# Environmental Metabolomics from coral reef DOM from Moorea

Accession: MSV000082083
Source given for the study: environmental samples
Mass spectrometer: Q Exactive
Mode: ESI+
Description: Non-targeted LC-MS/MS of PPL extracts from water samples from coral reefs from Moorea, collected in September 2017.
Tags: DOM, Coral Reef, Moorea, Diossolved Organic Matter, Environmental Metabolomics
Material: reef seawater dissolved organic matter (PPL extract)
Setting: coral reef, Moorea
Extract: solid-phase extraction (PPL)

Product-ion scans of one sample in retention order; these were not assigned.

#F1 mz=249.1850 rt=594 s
very strong [over 60%]: 249.1849
strong [25 to 60%]: 213.1639
medium [5 to 25%]: 95.0856 / 107.0856 / 121.1012 / 133.1012 / 147.1169 / 161.1326 / 163.1482 / 165.1275 / 171.1169 / 173.1326 / 177.1639 / 189.1638 / 203.1796 / 207.1745 / 221.1902 / 231.1745
weak [up to 5%]: 81.0701 / 85.0649 / 93.0699 / 105.0699 / 109.1013 / 119.0856 / 123.1168 / 125.0960 / 135.1168 / 145.1013 / 149.1326 / 157.1013 / 159.1170 / 175.1119 / 185.1323 / 189.1277 / 198.1404 / 207.1388

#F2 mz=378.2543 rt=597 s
very strong [over 60%]: 378.2541
strong [25 to 60%]: 156.1748
medium [5 to 25%]: 195.0917
weak [up to 5%]: 83.0857 / 92.0495 / 97.1012 / 346.3115 / 350.2595

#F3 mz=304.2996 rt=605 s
very strong [over 60%]: 304.2993
strong [25 to 60%]: 91.0542
medium [5 to 25%]: 212.2373

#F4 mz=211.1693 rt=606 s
very strong [over 60%]: 95.0856 / 109.1013 / 211.1693
strong [25 to 60%]: 83.0857 / 97.1012 / 123.0805 / 123.1168 / 165.1639
medium [5 to 25%]: 81.0701 / 83.0493 / 85.0649 / 85.1013 / 95.0492 / 99.0805 / 109.0649 / 111.1169 / 113.0598 / 125.0598 / 127.0754 / 137.0962 / 141.0910 / 155.1068
weak [up to 5%]: 79.0544 / 93.0700 / 97.0649 / 99.0441 / 107.0855 / 112.0520 / 113.0960 / 129.0910 / 137.1325 / 140.0832 / 151.1118 / 151.1483 / 154.0989 / 193.1587

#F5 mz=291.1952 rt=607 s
very strong [over 60%]: 249.1848
strong [25 to 60%]: 291.1963
weak [up to 5%]: 231.1381 / 233.1535

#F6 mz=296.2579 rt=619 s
very strong [over 60%]: 95.0856 / 279.2317
strong [25 to 60%]: 81.0701 / 83.0857 / 93.0699 / 107.0856 / 109.1012 / 121.1012 / 135.1168 / 153.1274 / 233.2265 / 243.2107 / 261.2213
medium [5 to 25%]: 79.0544 / 97.0650 / 97.1012 / 119.0857 / 123.1168 / 131.0855 / 133.1011 / 137.1324 / 141.1274 / 145.1012 / 147.1170 / 149.0961 / 149.1325 / 151.1479 / 159.1167 / 161.1328 / 163.1119 / 163.1482 / 170.1179 / 173.1320 / 177.1639 / 251.2370 / 278.2480

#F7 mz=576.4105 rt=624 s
very strong [over 60%]: 89.0597 / 133.0860
strong [25 to 60%]: 121.0648 / 165.0910 / 177.1122 / 233.1899 / 277.2159 / 298.3471 / 559.3871
medium [5 to 25%]: 79.0542 / 83.0492 / 84.0443 / 87.0441 / 91.0541 / 93.0701 / 95.0853 / 105.0697 / 107.0854 / 109.1011 / 111.0801 / 119.0855 / 121.1013 / 123.0801 / 126.0549 / 131.0701 / 145.1014 / 147.0801 / 149.0958 / 159.1168 / 163.1113 / 209.1172 / 235.1349 / 321.2420 / 447.2592 / 447.3503 / 480.9572

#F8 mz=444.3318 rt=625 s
very strong [over 60%]: 89.0597 / 121.0647 / 315.1799
strong [25 to 60%]: 133.0858 / 165.0910 / 427.3052
medium [5 to 25%]: 93.0698 / 147.0803 / 177.1123 / 209.1171 / 233.1899 / 277.2157
weak [up to 5%]: 87.0441 / 91.0541 / 119.0491 / 119.0855 / 135.0802 / 149.0961 / 163.1117 / 177.1272 / 191.1064 / 221.1386 / 227.1276 / 253.1426 / 271.1534 / 321.2417

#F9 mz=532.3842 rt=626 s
very strong [over 60%]: 89.0597 / 133.0859
strong [25 to 60%]: 121.0648 / 165.0907 / 233.1897 / 277.2162 / 403.2333 / 515.3603
medium [5 to 25%]: 81.0701 / 85.0649 / 87.0440 / 93.0699 / 95.0854 / 103.0385 / 107.0854 / 109.1011 / 118.0419 / 119.0856 / 121.1014 / 123.0807 / 123.1167 / 125.0961 / 135.0804 / 145.1013 / 147.0802 / 147.1167 / 149.0964 / 153.0912 / 159.1169 / 163.1120 / 177.1129 / 209.1174 / 321.2427 / 352.2024 / 447.3434 / 459.3250

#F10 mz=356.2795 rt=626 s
very strong [over 60%]: 121.0647 / 227.1277
strong [25 to 60%]: 89.0597 / 165.0910
medium [5 to 25%]: 93.0698 / 133.0858 / 139.0752
weak [up to 5%]: 91.0540 / 95.0491 / 147.0804 / 183.1016 / 209.1171 / 338.2850

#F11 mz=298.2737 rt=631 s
very strong [over 60%]: 81.0700 / 95.0855 / 155.1430
strong [25 to 60%]: 83.0856 / 85.1012 / 97.1011 / 109.1011 / 123.1167 / 245.2262 / 263.2367 / 281.2471
medium [5 to 25%]: 91.0540 / 93.0698 / 107.0854 / 111.0804 / 111.1168 / 119.0855 / 121.1011 / 125.1324 / 133.1011 / 135.1167 / 137.0961 / 137.1324 / 147.1167 / 149.1324 / 151.1118 / 151.1481 / 161.1324 / 163.1481 / 165.1274 / 175.1481 / 179.1431 / 189.1636 / 235.2421 / 253.2524 / 298.2774

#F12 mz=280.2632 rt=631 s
very strong [over 60%]: 81.0700 / 95.0855 / 109.1012 / 245.2263 / 263.2368
strong [25 to 60%]: 83.0856 / 97.1012 / 121.1012 / 123.1169 / 133.1012 / 280.2608
medium [5 to 25%]: 79.0543 / 84.0807 / 91.0543 / 93.0700 / 97.0649 / 100.0757 / 105.0698 / 107.0854 / 111.0806 / 111.1168 / 114.0914 / 119.0854 / 125.0961 / 128.1068 / 135.1168 / 137.0961 / 137.1324 / 147.1169 / 149.1325 / 161.1325 / 163.1482 / 165.1638 / 175.1481 / 179.1794 / 189.1633

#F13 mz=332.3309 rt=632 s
very strong [over 60%]: 332.3309
strong [25 to 60%]: 91.0543
medium [5 to 25%]: 240.2686
weak [up to 5%]: 119.0856 / 314.2839

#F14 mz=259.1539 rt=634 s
very strong [over 60%]: 129.0182
medium [5 to 25%]: 185.0809
weak [up to 5%]: 77.0057 / 81.0700 / 83.0857 / 85.1013 / 87.0078 / 87.0262 / 91.0212 / 95.0856 / 97.1012 / 111.0076

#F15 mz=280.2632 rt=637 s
very strong [over 60%]: 81.0700 / 95.0855 / 109.1012
strong [25 to 60%]: 83.0857 / 93.0699 / 97.1012 / 121.1012 / 123.1168 / 133.1012 / 147.1169 / 245.2263 / 263.2368 / 280.2627
medium [5 to 25%]: 79.0544 / 86.0601 / 91.0542 / 97.0649 / 100.0757 / 105.0699 / 107.0855 / 111.0805 / 111.1168 / 114.0914 / 119.0856 / 128.1070 / 135.1168 / 137.0961 / 137.1325 / 149.1326 / 151.1482 / 161.1326 / 163.1481 / 165.1640 / 175.1482 / 179.1793 / 189.1639

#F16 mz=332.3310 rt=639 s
very strong [over 60%]: 332.3307
strong [25 to 60%]: 91.0542
medium [5 to 25%]: 240.2685
weak [up to 5%]: 81.0700 / 95.0855 / 119.0855 / 191.1430 / 279.2314 / 314.2849

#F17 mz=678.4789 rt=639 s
very strong [over 60%]: 89.0598 / 133.0859
strong [25 to 60%]: 291.2315
medium [5 to 25%]: 85.1013 / 87.0441 / 121.0648 / 131.0703 / 135.0804 / 147.0804 / 149.0961 / 163.1118 / 165.0909 / 175.0964 / 177.1122 / 247.2055 / 335.2577 / 661.4523
weak [up to 5%]: 91.0542 / 93.0699 / 119.0854 / 167.1064 / 191.1069 / 193.1225 / 209.1170 / 211.1330 / 221.1383 / 235.1335 / 255.1594 / 273.2207 / 283.1746 / 289.2522 / 317.2485 / 447.3470 / 448.3462 / 535.3138 / 678.4844

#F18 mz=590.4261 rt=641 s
very strong [over 60%]: 89.0597 / 133.0859
strong [25 to 60%]: 121.0648 / 247.2055 / 291.2315
medium [5 to 25%]: 85.1013 / 87.0441 / 131.0703 / 135.0803 / 147.0804 / 149.0961 / 163.1117 / 165.0910 / 177.1123 / 209.1172 / 335.2578 / 447.2592 / 573.3998
weak [up to 5%]: 91.0540 / 93.0699 / 107.0703 / 119.0492 / 119.0854 / 167.1067 / 175.0966 / 191.1065 / 193.1220 / 211.1324 / 221.1382 / 235.1323 / 255.1588 / 270.3152 / 273.2208 / 289.2516 / 447.3463 / 590.4316

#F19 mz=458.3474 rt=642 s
very strong [over 60%]: 89.0597 / 121.0647 / 133.0858 / 315.1799
strong [25 to 60%]: 165.0910
medium [5 to 25%]: 85.1012 / 93.0698 / 147.0803 / 177.1121 / 209.1171 / 227.1276 / 247.2054 / 291.2313 / 441.3209
weak [up to 5%]: 87.0441 / 91.0541 / 107.0702 / 119.0491 / 119.0856 / 135.0802 / 139.0754 / 149.0960 / 163.1116 / 191.1061 / 221.1377 / 253.1427 / 271.1534 / 335.2577 / 447.3467

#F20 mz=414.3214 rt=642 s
very strong [over 60%]: 121.0647 / 271.1536
strong [25 to 60%]: 89.0597 / 133.0858 / 165.0910
medium [5 to 25%]: 85.1012 / 93.0698 / 147.0803 / 177.1122 / 209.1171 / 247.2054 / 291.2311 / 397.2946
weak [up to 5%]: 87.0441 / 91.0541 / 95.0491 / 119.0490 / 135.0801 / 139.0753 / 149.0961 / 163.1117 / 183.1015 / 227.1276

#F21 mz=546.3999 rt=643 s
very strong [over 60%]: 89.0598 / 133.0859
strong [25 to 60%]: 121.0648 / 165.0911 / 291.2314
medium [5 to 25%]: 85.1013 / 87.0441 / 93.0698 / 135.0805 / 147.0804 / 149.0961 / 163.1119 / 177.1125 / 209.1171 / 247.2055 / 335.2578 / 403.2327 / 529.3737
weak [up to 5%]: 91.0541 / 105.0697 / 107.0490 / 107.0703 / 107.0853 / 119.0493 / 119.0853 / 131.0702 / 177.1273 / 191.1067 / 193.1225 / 211.1328 / 221.1379 / 235.1322 / 273.2210 / 315.1796 / 359.2068 / 447.3472

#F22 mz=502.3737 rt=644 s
very strong [over 60%]: 89.0597 / 133.0858
strong [25 to 60%]: 121.0647 / 165.0910 / 291.2314 / 359.2063
medium [5 to 25%]: 85.1012 / 87.0442 / 93.0699 / 135.0803 / 147.0804 / 149.0961 / 163.1117 / 177.1123 / 209.1170 / 247.2055 / 335.2575 / 485.3470
weak [up to 5%]: 91.0540 / 95.0856 / 105.0698 / 107.0494 / 107.0702 / 107.0856 / 109.1012 / 119.0489 / 119.0854 / 121.1011 / 167.1066 / 191.1062 / 193.1220 / 235.1329 / 253.1421 / 271.1527 / 315.1794 / 447.3478

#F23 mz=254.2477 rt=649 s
very strong [over 60%]: 254.2477
strong [25 to 60%]: 83.0857 / 97.1012 / 135.1168 / 219.2110 / 237.2213
medium [5 to 25%]: 81.0700 / 85.1013 / 86.0601 / 93.0699 / 95.0855 / 97.0648 / 100.0757 / 107.0855 / 109.1012 / 111.0804 / 111.1169 / 114.0914 / 121.1011 / 123.1169 / 125.0962 / 128.1070 / 137.1325 / 139.1117 / 142.1227 / 149.1326 / 163.1481
weak [up to 5%]: 79.0545 / 125.1324 / 153.1280 / 156.1384 / 167.1429 / 170.1539 / 177.1639 / 197.9911 / 198.1847

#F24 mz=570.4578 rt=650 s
very strong [over 60%]: 89.0598 / 133.0860
strong [25 to 60%]: 85.1013 / 177.1123
medium [5 to 25%]: 117.0911 / 227.2008 / 371.2278 / 553.4313
weak [up to 5%]: 83.0857 / 87.0442 / 97.1013 / 99.1168 / 107.0704 / 107.0853 / 111.1169 / 113.1324 / 125.1325 / 127.1481 / 131.0705 / 135.1015 / 161.1173 / 175.0962 / 195.1226 / 221.1389 / 239.1488 / 271.2634 / 283.1756 / 315.2893 / 327.2019 / 447.3469 / 448.3492 / 509.4036 / 570.4560

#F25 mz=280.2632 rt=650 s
very strong [over 60%]: 81.0700 / 95.0855 / 109.1012 / 245.2263
strong [25 to 60%]: 83.0857 / 97.1012 / 119.0855 / 121.1012 / 123.1168 / 133.1012 / 147.1168 / 161.1325 / 263.2368 / 280.2626
medium [5 to 25%]: 79.0544 / 91.0542 / 93.0700 / 97.0648 / 100.0756 / 105.0699 / 107.0855 / 111.0805 / 111.1168 / 114.0914 / 123.0805 / 128.1069 / 135.1168 / 137.0962 / 137.1324 / 149.1326 / 151.1480 / 163.1482 / 165.1638 / 175.1482 / 179.1794 / 189.1634

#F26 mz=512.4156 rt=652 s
very strong [over 60%]: 89.0597
strong [25 to 60%]: 133.0859
medium [5 to 25%]: 85.1013 / 117.0909 / 177.1122 / 257.2474 / 327.2010 / 495.3891
weak [up to 5%]: 83.0857 / 87.0441 / 97.1012 / 99.1168 / 107.0703 / 111.1168 / 113.1324 / 131.0704 / 169.1951 / 195.1227 / 213.2213 / 221.1384 / 239.1491 / 283.1748 / 301.2733 / 447.3469 / 451.3629 / 512.4155

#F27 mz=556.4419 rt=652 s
very strong [over 60%]: 89.0598
strong [25 to 60%]: 133.0860
medium [5 to 25%]: 85.1014 / 117.0910 / 131.0704 / 177.1124 / 257.2472 / 301.2743 / 371.2278 / 418.9946 / 539.4131
weak [up to 5%]: 81.0699 / 83.0855 / 87.0441 / 88.8919 / 91.0579 / 93.0700 / 95.0854 / 97.1012 / 99.1170 / 105.0697 / 107.0704 / 107.0857 / 109.0647 / 109.1016 / 115.0747 / 149.0972 / 169.1944 / 175.1335 / 213.2208 / 221.1382 / 227.2005 / 270.3153 / 283.1747 / 447.3451 / 489.0536

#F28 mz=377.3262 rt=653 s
very strong [over 60%]: 89.0598
strong [25 to 60%]: 85.1013 / 133.0860 / 195.1228
medium [5 to 25%]: 107.0704 / 151.0966 / 177.1122
weak [up to 5%]: 81.0701 / 83.0855 / 87.0441 / 95.0857 / 97.1011 / 99.1171 / 107.0857 / 109.1013 / 111.1171 / 113.1323 / 125.1326 / 127.1484 / 297.2407 / 345.2437

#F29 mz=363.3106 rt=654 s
very strong [over 60%]: 89.0598
strong [25 to 60%]: 133.0860
medium [5 to 25%]: 85.1013 / 107.0703 / 151.0966 / 177.1122 / 195.1228
weak [up to 5%]: 83.0857 / 87.0442 / 97.1013 / 99.1168 / 111.1169 / 130.0864 / 257.2475 / 363.3090

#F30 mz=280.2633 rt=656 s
very strong [over 60%]: 81.0700 / 95.0855 / 109.1012 / 245.2262 / 263.2367 / 280.2631
strong [25 to 60%]: 83.0856 / 97.1012 / 121.1011 / 123.1168 / 133.1011 / 135.1167 / 149.1325
medium [5 to 25%]: 79.0544 / 93.0699 / 97.0648 / 100.0756 / 105.0698 / 107.0855 / 111.0804 / 111.1168 / 114.0913 / 119.0855 / 125.0961 / 128.1069 / 137.1324 / 139.1117 / 142.1226 / 147.1168 / 151.1481 / 161.1325 / 163.1481 / 165.1638 / 175.1481 / 179.1793 / 189.1637

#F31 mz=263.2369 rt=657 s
very strong [over 60%]: 81.0701 / 95.0855 / 263.2367
strong [25 to 60%]: 109.1012 / 123.1168 / 245.2263
medium [5 to 25%]: 79.0544 / 83.0857 / 91.0541 / 93.0699 / 97.1012 / 105.0699 / 107.0855 / 119.0857 / 121.1013 / 133.1012 / 135.1169 / 137.1324 / 147.1170 / 149.1325 / 151.1483 / 161.1326 / 163.1481 / 165.1639 / 175.1487
weak [up to 5%]: 85.0649 / 85.1011 / 97.0646 / 99.0805 / 111.0806 / 113.0962 / 127.1116 / 177.1639 / 179.1797 / 189.1639 / 203.1790

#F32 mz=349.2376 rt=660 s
very strong [over 60%]: 261.1848 / 317.2111
strong [25 to 60%]: 163.0754
medium [5 to 25%]: 81.0701 / 93.0699 / 95.0854 / 107.0856 / 109.1010 / 125.0960 / 135.1168 / 153.1273 / 163.1118 / 165.0905 / 175.1117 / 191.1065 / 203.1276 / 231.1592 / 289.2165
weak [up to 5%]: 79.0542 / 83.0856 / 97.0648 / 97.1012 / 109.0649 / 111.0806 / 119.0852 / 121.1010 / 123.1168 / 133.1013 / 135.0810 / 137.0962 / 145.1009 / 149.0960 / 153.0913 / 181.1223 / 205.1224 / 293.2113

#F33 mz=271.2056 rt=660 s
very strong [over 60%]: 271.2041
strong [25 to 60%]: 109.1012 / 187.1117
medium [5 to 25%]: 163.1117 / 215.1429 / 253.1946
weak [up to 5%]: 81.0698 / 95.0857 / 107.0852 / 119.0062 / 121.0646 / 131.0858 / 133.1010 / 135.1158 / 145.1005 / 147.0803 / 147.1165 / 153.8025 / 155.0853 / 159.0800 / 159.1166 / 161.0961 / 169.1008 / 173.0961 / 173.1327 / 175.1103 / 185.1311 / 187.1473 / 189.1276 / 197.1311 / 201.1275 / 211.1471 / 229.1582 / 243.1733 / 243.2095 / 256.1808

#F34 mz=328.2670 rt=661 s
very strong [over 60%]: 81.0701 / 95.0856 / 109.1013 / 245.2264 / 263.2370 / 280.2634
strong [25 to 60%]: 83.0857 / 97.1013 / 119.0856 / 121.1013 / 123.1169 / 133.1013 / 135.1168 / 147.1169 / 161.1327 / 328.2643
medium [5 to 25%]: 79.0545 / 91.0543 / 93.0700 / 100.0757 / 105.0700 / 107.0856 / 111.0806 / 111.1168 / 114.0914 / 128.1071 / 137.0963 / 137.1325 / 149.1326 / 151.1483 / 163.1482 / 165.1639 / 175.1483 / 179.1795 / 189.1640 / 311.2401

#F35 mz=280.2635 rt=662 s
very strong [over 60%]: 81.0701 / 95.0856 / 109.1013 / 245.2263 / 263.2370 / 280.2630
strong [25 to 60%]: 83.0857 / 93.0700 / 97.1013 / 121.1013 / 123.1170 / 133.1013 / 147.1169
medium [5 to 25%]: 79.0544 / 91.0542 / 97.0650 / 100.0757 / 105.0700 / 107.0856 / 111.0806 / 111.1170 / 114.0912 / 119.0857 / 123.0806 / 125.0960 / 128.1068 / 135.1170 / 137.1326 / 149.1328 / 151.1483 / 161.1326 / 163.1483 / 165.1638 / 175.1486 / 179.1800 / 189.1633

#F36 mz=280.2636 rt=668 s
very strong [over 60%]: 81.0701 / 95.0855 / 109.1011 / 245.2262 / 280.2620
strong [25 to 60%]: 83.0856 / 121.1012 / 123.1168 / 133.1015 / 263.2366
medium [5 to 25%]: 79.0545 / 84.0813 / 91.0542 / 93.0697 / 97.0653 / 97.1012 / 100.0759 / 105.0700 / 107.0857 / 109.0947 / 114.0912 / 119.0856 / 135.1165 / 147.1176 / 155.0804 / 161.1317 / 163.1489 / 165.1640 / 177.1632

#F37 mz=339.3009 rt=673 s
very strong [over 60%]: 321.2902 / 339.3029
strong [25 to 60%]: 81.0701 / 95.0856 / 109.1014 / 304.2636
medium [5 to 25%]: 83.0857 / 84.0445 / 93.0700 / 97.1014 / 105.0700 / 107.0857 / 119.0855 / 121.1013 / 123.1167 / 133.0685 / 133.1015 / 135.1168 / 137.1323 / 147.0840 / 147.1167 / 149.1329 / 151.1486 / 161.1325 / 163.1485 / 165.1636 / 168.1747 / 175.1481 / 177.1646 / 180.1379 / 191.1791 / 197.1648 / 287.2360 / 289.2871 / 305.2471 / 322.2733

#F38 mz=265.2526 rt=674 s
very strong [over 60%]: 265.2530
strong [25 to 60%]: 81.0701 / 83.0856 / 95.0857 / 97.1012 / 135.1167
medium [5 to 25%]: 75.0600 / 93.0701 / 97.9182 / 109.1007 / 111.1169 / 121.1013 / 123.1162 / 149.1327 / 180.7889 / 247.2421

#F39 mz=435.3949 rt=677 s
very strong [over 60%]: 154.1227
strong [25 to 60%]: 171.1492
medium [5 to 25%]: 109.1011 / 435.3889
weak [up to 5%]: 81.0699 / 89.0596 / 93.0698 / 95.0854 / 107.0858 / 111.1168 / 119.0854 / 121.1007 / 137.0964 / 417.3200 / 418.3683

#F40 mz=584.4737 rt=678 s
very strong [over 60%]: 89.0598
strong [25 to 60%]: 133.0860
medium [5 to 25%]: 85.1013 / 97.1012 / 117.0913 / 177.1124 / 285.2785 / 567.4475
weak [up to 5%]: 83.0860 / 87.0441 / 99.1168 / 111.1169 / 113.1325 / 125.1324 / 131.0704 / 221.1392 / 283.1753 / 329.3069 / 371.2285 / 447.3456
